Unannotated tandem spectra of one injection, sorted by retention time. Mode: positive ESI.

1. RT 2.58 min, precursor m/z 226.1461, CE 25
{181.1705, 6},{183.0915, 19},{184.0956, 8},{211.1226, 459},{226.1458, 1000}.

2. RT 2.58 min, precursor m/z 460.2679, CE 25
{107.0855, 11},{111.0439, 14},{119.0855, 1000},{129.0542, 44},{133.0649, 18},{135.0803, 268},{146.9812, 75},{147.0649, 49},{176.9922, 16},{184.0731, 15},{281.1367, 52},{313.2714, 21},{314.2766, 47},{415.2092, 82},{417.2360, 118},{442.3340, 10}.

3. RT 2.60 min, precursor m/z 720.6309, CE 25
{80.0677, 32},{80.0735, 11},{119.0854, 9},{149.0962, 8},{180.1490, 10},{184.0732, 92},{301.2394, 8},{340.3559, 33},{365.3567, 21},{366.3532, 373},{400.9707, 6},{450.2776, 5},{661.3436, 8},{677.4876, 6},{702.6205, 19},{720.6303, 1000}.

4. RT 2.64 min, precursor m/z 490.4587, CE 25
{120.9660, 14},{140.1431, 71},{146.9809, 10},{167.7980, 10},{184.0749, 10},{207.1014, 18},{227.0638, 29},{318.3139, 61},{336.3251, 49},{351.3218, 281},{351.3685, 16},{362.3890, 10},{377.3387, 70},{416.2869, 11},{429.2350, 32},{447.2480, 167},{472.3212, 27},{490.4571, 1000}.

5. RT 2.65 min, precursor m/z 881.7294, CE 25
{86.0966, 49},{104.1072, 550},{116.9969, 12},{157.0940, 12},{184.0729, 798},{185.0765, 21},{258.1100, 13},{301.2133, 27},{473.5069, 12},{487.2748, 25},{506.2820, 16},{506.3593, 157},{524.3700, 1000},{546.3527, 16},{599.4863, 13},{662.5179, 14}.

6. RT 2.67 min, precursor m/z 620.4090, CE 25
{126.0246, 15},{127.0323, 16},{135.0801, 64},{184.0731, 27},{185.0978, 1000},{186.1059, 26},{229.0877, 16},{261.1051, 16},{517.3436, 29},{576.4180, 562},{620.4081, 163}.

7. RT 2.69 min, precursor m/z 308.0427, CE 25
{154.8915, 26},{170.0997, 96},{172.1145, 12},{176.9663, 52},{195.9845, 24},{202.0714, 122},{204.0872, 778},{219.0002, 18},{240.9644, 18},{242.9792, 11},{252.0473, 26},{267.0180, 30},{270.0030, 34},{275.0630, 20},{284.0191, 164},{285.0269, 1000},{301.2457, 18},{308.0428, 259}.

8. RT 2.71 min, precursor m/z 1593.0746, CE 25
{86.0968, 64},{104.1072, 771},{118.8536, 13},{136.5817, 13},{146.9814, 15},{487.2785, 558},{538.3863, 52},{546.3517, 1000},{547.3540, 16},{627.4709, 19},{1069.7156, 357},{1070.7245, 11},{1593.0802, 23}.

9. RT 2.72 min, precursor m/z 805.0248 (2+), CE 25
{86.0968, 45},{104.1072, 1000},{105.1103, 24},{184.0728, 61},{341.3041, 14},{506.3596, 52},{513.8052, 31},{514.3113, 11},{524.3730, 23},{543.3436, 154},{543.8452, 62},{562.3186, 12},{805.0251, 131},{982.5827, 75},{983.5887, 23},{1505.9541, 37},{1506.9333, 21}.

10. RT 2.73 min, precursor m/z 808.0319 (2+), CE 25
{86.0968, 78},{104.1071, 853},{105.1107, 24},{136.5824, 12},{146.9813, 39},{184.0729, 414},{185.0764, 16},{226.8565, 11},{341.3038, 18},{487.2784, 780},{488.2815, 110},{546.3516, 1000},{547.3546, 174},{650.4346, 17},{772.5510, 13},{790.5566, 15},{1069.7145, 72},{1070.7262, 26}.

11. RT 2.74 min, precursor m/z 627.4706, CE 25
{104.1071, 1000},{184.0726, 29},{301.2184, 13},{524.3688, 30}.

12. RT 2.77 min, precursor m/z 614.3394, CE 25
{86.0969, 32},{89.0597, 15},{104.1072, 352},{122.0600, 133},{133.0855, 19},{140.0702, 137},{146.9814, 23},{158.0808, 174},{176.0915, 137},{220.0366, 86},{276.0622, 25},{294.0728, 50},{341.3040, 1000},{465.2356, 37},{487.2785, 432},{542.3229, 255},{546.3518, 362},{560.3329, 227}.

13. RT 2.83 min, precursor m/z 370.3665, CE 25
{311.2934, 1000},{370.3663, 609}.

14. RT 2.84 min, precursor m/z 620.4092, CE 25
{126.0247, 12},{135.0804, 42},{184.0727, 63},{185.0978, 1000},{186.1058, 23},{229.0877, 22},{261.1042, 11},{576.4178, 528},{620.4085, 167}.

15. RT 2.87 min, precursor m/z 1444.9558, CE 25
{155.0101, 25},{198.0521, 17},{216.0626, 35},{310.3096, 52},{341.3040, 1000},{421.2702, 110},{464.3128, 429},{482.3231, 973}.

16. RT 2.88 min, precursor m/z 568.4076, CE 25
{86.0968, 44},{104.1072, 102},{124.9997, 17},{184.0730, 1000},{337.2737, 12},{509.2586, 13},{524.3701, 11},{550.3275, 25}.

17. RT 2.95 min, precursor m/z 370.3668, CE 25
{311.2935, 1000},{370.3664, 598}.

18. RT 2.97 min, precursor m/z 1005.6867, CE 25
{86.0969, 17},{104.1072, 439},{131.0866, 12},{184.0730, 493},{258.1095, 11},{341.3048, 14},{506.3597, 135},{524.3700, 1000}.

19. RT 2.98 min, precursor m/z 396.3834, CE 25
{81.0702, 11},{83.0859, 39},{85.0291, 10},{95.0852, 14},{97.1012, 36},{99.0925, 13},{111.1168, 21},{132.1016, 15},{301.2238, 12},{337.3091, 1000},{337.3446, 16},{377.2181, 10},{396.3817, 838}.

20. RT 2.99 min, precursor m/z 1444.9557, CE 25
{155.0104, 21},{198.0521, 16},{216.0620, 34},{310.3094, 49},{341.3038, 965},{421.2699, 107},{464.3125, 417},{482.3228, 1000}.

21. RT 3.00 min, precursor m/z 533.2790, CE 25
{301.2158, 5},{444.2574, 5},{462.2663, 5},{533.2778, 1000}.

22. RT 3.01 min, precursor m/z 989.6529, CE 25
{104.1070, 31},{155.0100, 73},{184.0731, 55},{216.0619, 63},{228.9271, 30},{293.2805, 31},{301.2252, 26},{310.3091, 33},{336.3255, 60},{341.3035, 841},{341.3514, 26},{367.3195, 1000},{421.2694, 68},{447.2851, 57},{464.3130, 219},{482.3224, 301},{490.3278, 250},{508.3372, 405}.

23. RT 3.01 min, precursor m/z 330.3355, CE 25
{106.0865, 7},{302.1713, 5},{312.3250, 22},{330.3353, 1000}.

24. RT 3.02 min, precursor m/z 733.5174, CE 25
{177.1083, 7},{184.0557, 12},{184.0727, 99},{229.2125, 9},{284.2588, 7},{509.3236, 7},{733.5173, 1000}.

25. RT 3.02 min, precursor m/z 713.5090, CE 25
{157.0664, 10},{184.0733, 9},{301.2114, 47},{401.2444, 9},{413.3070, 9},{414.3105, 10},{435.2890, 31},{439.3229, 7},{440.3228, 10},{475.2820, 7},{530.3897, 26},{654.3889, 12},{678.5577, 17},{713.5101, 1000}.

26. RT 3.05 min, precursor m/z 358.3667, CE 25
{89.5882, 14},{340.3557, 10},{358.3665, 1000}.

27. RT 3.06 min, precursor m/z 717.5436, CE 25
{379.2630, 19},{453.2990, 12},{717.5437, 1000}.

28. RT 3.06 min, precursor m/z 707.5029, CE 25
{176.8690, 12},{176.8834, 8},{184.0732, 68},{301.2309, 27},{311.1365, 8},{311.7667, 8},{633.2047, 13},{707.5031, 1000}.

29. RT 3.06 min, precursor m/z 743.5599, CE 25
{184.0725, 6},{185.8806, 11},{185.9017, 5},{405.2771, 16},{461.3032, 14},{479.3127, 9},{743.5595, 1000}.

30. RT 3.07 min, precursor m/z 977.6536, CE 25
{86.0962, 18},{104.1071, 454},{184.0729, 573},{209.1360, 14},{214.0993, 13},{258.1089, 15},{299.2303, 14},{341.3048, 99},{355.3181, 31},{478.3280, 136},{496.3387, 1000},{524.3698, 56}.

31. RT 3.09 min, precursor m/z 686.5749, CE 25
{81.0705, 37},{83.0860, 31},{95.0859, 40},{97.1016, 31},{101.0407, 96},{109.1013, 40},{157.0664, 272},{175.0771, 49},{184.0732, 73},{239.2365, 41},{313.2729, 218},{357.2803, 48},{412.3107, 39},{413.3062, 1000},{503.3654, 29},{551.5016, 148},{627.3412, 35},{651.5374, 467}.

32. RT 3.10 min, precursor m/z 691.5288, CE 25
{172.8738, 12},{172.8927, 6},{184.0732, 8},{379.2625, 19},{453.2991, 21},{691.5281, 1000}.

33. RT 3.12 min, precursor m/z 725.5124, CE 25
{100.0839, 46},{184.0726, 183},{191.9677, 45},{266.7412, 43},{301.2273, 165},{308.9914, 50},{358.0759, 45},{366.0630, 58},{395.2350, 167},{542.3870, 69},{577.4561, 49},{707.3691, 61},{707.5031, 1000}.

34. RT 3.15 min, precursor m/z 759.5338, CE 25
{86.0967, 45},{124.9996, 17},{184.0730, 913},{185.0766, 120},{229.7858, 15},{299.0621, 26},{301.2152, 15},{335.7764, 12},{413.4741, 13},{527.5277, 13},{759.5349, 1000}.

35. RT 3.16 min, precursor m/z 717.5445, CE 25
{379.2616, 16},{405.2798, 7},{453.3003, 10},{479.3142, 7},{717.5436, 1000}.

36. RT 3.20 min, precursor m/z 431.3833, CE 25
{95.0861, 754},{107.0856, 586},{109.1015, 506},{110.9422, 542},{140.0513, 452},{220.8129, 464},{227.1506, 684},{228.1955, 611},{301.2284, 1000},{317.1793, 473}.

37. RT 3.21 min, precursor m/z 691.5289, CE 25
{172.8740, 13},{172.8929, 6},{184.0731, 16},{379.2623, 22},{453.2990, 20},{691.5288, 1000}.

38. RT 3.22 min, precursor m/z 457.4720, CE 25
{110.9364, 15},{200.2004, 159},{228.2043, 19},{228.2316, 1000},{228.2882, 12},{231.2490, 12},{256.2628, 979},{284.2940, 132},{301.2401, 21},{314.2085, 19},{457.4714, 519}.

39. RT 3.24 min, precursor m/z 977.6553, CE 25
{86.0969, 25},{104.1072, 417},{155.0112, 22},{184.0730, 523},{216.0629, 34},{301.2269, 45},{341.3039, 441},{355.3193, 501},{357.7629, 21},{421.2697, 51},{435.2879, 38},{438.8128, 19},{464.3135, 120},{478.3298, 213},{482.3244, 198},{496.3387, 1000},{524.3699, 125},{797.3834, 20}.

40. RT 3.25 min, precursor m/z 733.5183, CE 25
{104.0249, 8},{114.8828, 9},{141.9740, 10},{171.2225, 8},{184.0731, 103},{301.2087, 10},{301.2394, 15},{423.1298, 8},{585.4856, 9},{715.5322, 14},{733.5204, 1000}.

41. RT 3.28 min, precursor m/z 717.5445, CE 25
{184.0729, 6},{379.2622, 11},{405.2768, 10},{453.3007, 11},{479.3170, 8},{717.5438, 1000}.

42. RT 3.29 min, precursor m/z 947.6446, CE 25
{104.1065, 12},{142.0262, 18},{155.0104, 47},{184.0732, 99},{198.0516, 24},{216.0631, 28},{267.2677, 15},{294.3145, 213},{310.3095, 56},{312.3254, 164},{341.3040, 1000},{392.2905, 25},{421.2707, 93},{448.3184, 145},{464.3133, 252},{466.3282, 392},{482.3232, 373},{644.5026, 13}.

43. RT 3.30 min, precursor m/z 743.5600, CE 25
{185.8806, 12},{185.9017, 6},{405.2769, 21},{479.3149, 18},{743.5599, 1000}.

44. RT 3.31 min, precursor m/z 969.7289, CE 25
{166.8687, 11},{325.2107, 233},{443.2527, 12},{461.2636, 48},{504.3052, 50},{666.5111, 44},{667.5078, 1000}.

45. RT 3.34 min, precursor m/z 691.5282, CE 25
{172.8739, 13},{172.8919, 6},{184.0730, 89},{185.0773, 13},{228.2519, 5},{379.2614, 23},{453.2970, 18},{691.5303, 1000}.

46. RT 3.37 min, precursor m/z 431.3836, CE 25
{79.0542, 392},{81.0702, 704},{82.9629, 336},{83.0858, 661},{90.9767, 578},{95.0855, 1000},{95.1236, 326},{109.1009, 383},{138.1478, 336},{163.1480, 563},{175.1483, 722},{228.1944, 431},{229.1243, 502},{372.9032, 415}.

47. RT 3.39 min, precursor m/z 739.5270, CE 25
{104.1072, 6},{184.0730, 63},{184.8724, 11},{185.0765, 7},{301.2138, 21},{327.2263, 22},{365.1028, 5},{401.2491, 6},{427.2619, 6},{435.2887, 15},{461.3040, 21},{556.3947, 9},{680.3753, 5},{739.5271, 1000}.

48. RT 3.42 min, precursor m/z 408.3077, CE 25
{81.0190, 948},{94.0266, 302},{108.0421, 76},{122.0580, 64},{136.0729, 111},{150.0888, 155},{151.0971, 41},{152.0684, 42},{164.1044, 175},{178.1196, 173},{192.1353, 113},{206.1511, 168},{220.1673, 49},{221.1748, 278},{236.1616, 107},{248.1622, 83},{250.1771, 1000},{266.1722, 130}.

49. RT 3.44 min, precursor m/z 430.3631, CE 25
{103.0726, 162},{109.8620, 170},{110.9468, 187},{126.1691, 170},{226.1462, 1000},{299.1479, 162},{343.1693, 430}.

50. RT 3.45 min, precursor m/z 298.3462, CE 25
{81.0702, 117},{85.1017, 261},{97.1013, 90},{109.1018, 121},{151.0385, 70},{219.8515, 82},{234.1126, 103},{262.1059, 144},{280.1201, 127},{280.2324, 152},{280.2646, 139},{298.3456, 1000}.

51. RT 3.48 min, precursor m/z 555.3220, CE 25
{104.1069, 70},{110.9470, 19},{184.0729, 45},{301.2124, 25},{301.2452, 24},{381.7998, 18},{422.7994, 21},{426.7945, 38},{496.3382, 24},{555.3209, 1000}.

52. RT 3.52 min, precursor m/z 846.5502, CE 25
{81.0701, 16},{86.0968, 59},{95.0855, 23},{100.1121, 28},{104.1069, 17},{109.1008, 16},{123.1170, 12},{124.9996, 21},{184.0730, 1000},{547.4683, 25},{549.4853, 70},{573.4863, 84},{575.5016, 73},{601.5129, 16},{663.4645, 26},{787.4516, 27},{828.5394, 16},{846.5412, 70}.

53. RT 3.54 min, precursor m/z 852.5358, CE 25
{86.0968, 144},{95.0860, 18},{104.1073, 27},{125.0003, 17},{146.9815, 18},{184.0454, 15},{184.0730, 801},{226.9543, 29},{552.5066, 22},{577.5152, 17},{578.5190, 48},{579.5215, 48},{651.4572, 15},{669.4692, 1000},{669.6058, 19},{793.4608, 630},{834.5190, 19},{852.5293, 300}.

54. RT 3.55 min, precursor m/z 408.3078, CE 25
{81.0189, 1000},{89.0601, 272},{94.0265, 460},{155.8645, 183},{185.8808, 190},{186.1567, 197},{195.1223, 196},{206.1517, 258},{221.1742, 313},{227.8583, 540},{250.1785, 925},{301.2191, 271},{355.2631, 242}.

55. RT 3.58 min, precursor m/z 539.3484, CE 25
{104.1072, 33},{134.8306, 13},{134.8437, 7},{184.0730, 42},{185.0771, 8},{409.2854, 18},{521.3286, 15},{539.3472, 1000}.

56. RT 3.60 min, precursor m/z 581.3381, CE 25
{110.9341, 17},{144.8946, 11},{184.0728, 49},{272.1615, 10},{301.2375, 13},{350.7262, 12},{375.3525, 11},{581.3372, 1000}.

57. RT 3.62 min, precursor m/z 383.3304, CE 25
{81.0703, 47},{109.1014, 20},{167.0610, 14},{247.2406, 15},{257.7890, 13},{284.1467, 14},{336.8930, 15},{365.3175, 14},{383.3292, 1000}.

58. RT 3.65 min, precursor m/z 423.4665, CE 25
{105.8635, 13},{105.8700, 11},{114.1123, 7},{301.2357, 17},{423.4661, 1000}.

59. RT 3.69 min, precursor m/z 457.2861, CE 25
{85.0287, 54},{86.0320, 15},{256.2626, 12},{289.0979, 10},{345.1608, 127},{398.3336, 15},{401.2229, 1000},{457.2832, 141}.

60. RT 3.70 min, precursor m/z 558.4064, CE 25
{86.0967, 22},{88.1122, 38},{100.1125, 15},{102.1279, 1000},{104.1072, 49},{159.8053, 11},{162.9550, 36},{226.8830, 35},{301.2206, 19},{499.2184, 74},{523.4311, 11}.

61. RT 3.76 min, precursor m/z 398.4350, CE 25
{115.0839, 16},{209.3301, 17},{332.5914, 18},{398.4344, 1000}.

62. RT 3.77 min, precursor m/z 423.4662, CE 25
{167.0794, 15},{359.9836, 17},{423.4660, 1000}.

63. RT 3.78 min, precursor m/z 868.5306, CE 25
{86.0969, 510},{146.9820, 245},{161.8351, 111},{184.0731, 1000},{397.1439, 132},{541.3494, 178},{567.3593, 171},{625.4452, 295},{665.3410, 177},{667.4514, 262},{681.3358, 216},{685.4587, 647},{705.6274, 151},{809.4440, 846}.

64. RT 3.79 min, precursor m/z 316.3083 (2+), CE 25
{76.8208, 13},{78.4072, 14},{78.6722, 13},{84.0811, 24},{118.2527, 14},{140.1430, 355},{141.1462, 22},{230.0848, 23},{235.2045, 22},{245.8320, 15},{279.7631, 38},{316.3100, 257},{450.4224, 35},{492.4740, 1000},{492.5446, 17},{493.4763, 175},{518.4892, 286},{519.4913, 46}.

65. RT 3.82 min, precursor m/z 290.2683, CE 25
{85.0286, 24},{111.0435, 26},{122.0807, 35},{135.8328, 16},{144.9008, 19},{153.1700, 16},{184.8746, 17},{213.0735, 22},{228.2310, 40},{242.2468, 107},{290.2679, 1000}.

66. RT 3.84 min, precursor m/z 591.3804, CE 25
{102.1279, 9},{104.1073, 8},{110.9454, 10},{146.9813, 11},{147.8394, 11},{168.0686, 7},{225.7691, 7},{301.2210, 21},{355.9823, 8},{380.9078, 8},{383.1219, 8},{392.3279, 7},{461.3164, 22},{519.6223, 8},{532.2531, 17},{573.3697, 20},{591.3790, 1000}.

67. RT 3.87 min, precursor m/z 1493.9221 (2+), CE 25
{78.6700, 355},{86.0964, 321},{217.1362, 416},{231.3474, 380},{355.2325, 316},{358.2151, 380},{429.2514, 358},{500.2887, 439},{599.3563, 361},{852.4638, 502},{1121.6484, 475},{1193.2766, 325},{1400.3773, 474},{1400.8384, 443},{1449.8949, 497},{1450.3937, 660},{1493.9082, 1000},{2801.7134, 323}.

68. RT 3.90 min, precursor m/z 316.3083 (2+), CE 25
{84.0810, 28},{96.5737, 14},{98.2755, 17},{126.9728, 15},{140.1430, 311},{141.1464, 26},{210.1003, 15},{228.9658, 21},{279.7633, 39},{280.2652, 17},{301.2345, 18},{316.3091, 265},{333.3230, 15},{450.4284, 28},{492.4737, 1000},{493.4773, 196},{518.4890, 245},{519.4907, 44}.

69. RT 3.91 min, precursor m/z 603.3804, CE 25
{81.0701, 7},{109.1009, 8},{110.9396, 8},{150.8387, 10},{150.8517, 15},{265.2506, 6},{301.2089, 7},{308.6699, 6},{364.4487, 9},{459.0401, 7},{473.0320, 7},{473.3168, 24},{585.3690, 17},{603.3793, 1000}.

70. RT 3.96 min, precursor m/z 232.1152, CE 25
{185.9495, 86},{190.1259, 99},{232.1153, 1000}.

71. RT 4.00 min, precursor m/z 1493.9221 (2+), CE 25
{245.1315, 582},{358.2143, 601},{387.2042, 355},{429.2509, 442},{500.2903, 618},{599.3538, 508},{668.3737, 323},{686.3812, 336},{852.4729, 595},{856.4853, 502},{969.5668, 316},{1008.5618, 317},{1121.6466, 347},{1193.7598, 330},{1315.2712, 418},{1449.8628, 769},{1450.3790, 571},{1493.9189, 1000}.

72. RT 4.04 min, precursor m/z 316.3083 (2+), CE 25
{75.7297, 34},{95.4951, 35},{98.2757, 51},{112.0563, 35},{140.1429, 384},{146.2233, 35},{163.7619, 34},{279.7630, 38},{301.2294, 43},{486.1047, 46},{492.4737, 1000},{493.4781, 190},{518.4860, 252},{519.4901, 79}.

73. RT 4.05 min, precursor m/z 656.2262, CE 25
{89.9687, 522},{102.1275, 581},{110.9532, 603},{195.0267, 602},{205.2016, 645},{228.9307, 712},{228.9531, 757},{272.9973, 515},{301.2158, 810},{467.3673, 1000},{612.4434, 751}.

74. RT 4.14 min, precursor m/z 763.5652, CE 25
{84.8802, 11},{86.0962, 12},{184.0732, 106},{185.0758, 22},{226.7536, 24},{300.3665, 13},{301.2143, 25},{311.6627, 14},{580.4100, 15},{704.4020, 14},{745.5769, 27},{763.5690, 1000}.

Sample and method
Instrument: Thermo Q Exactive Plus Orbitrap
Study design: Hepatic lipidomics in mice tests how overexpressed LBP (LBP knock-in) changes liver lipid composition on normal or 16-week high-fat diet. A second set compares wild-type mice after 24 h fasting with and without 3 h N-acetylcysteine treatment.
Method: positive mode, reversed phase C18
Run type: pooled QC
Run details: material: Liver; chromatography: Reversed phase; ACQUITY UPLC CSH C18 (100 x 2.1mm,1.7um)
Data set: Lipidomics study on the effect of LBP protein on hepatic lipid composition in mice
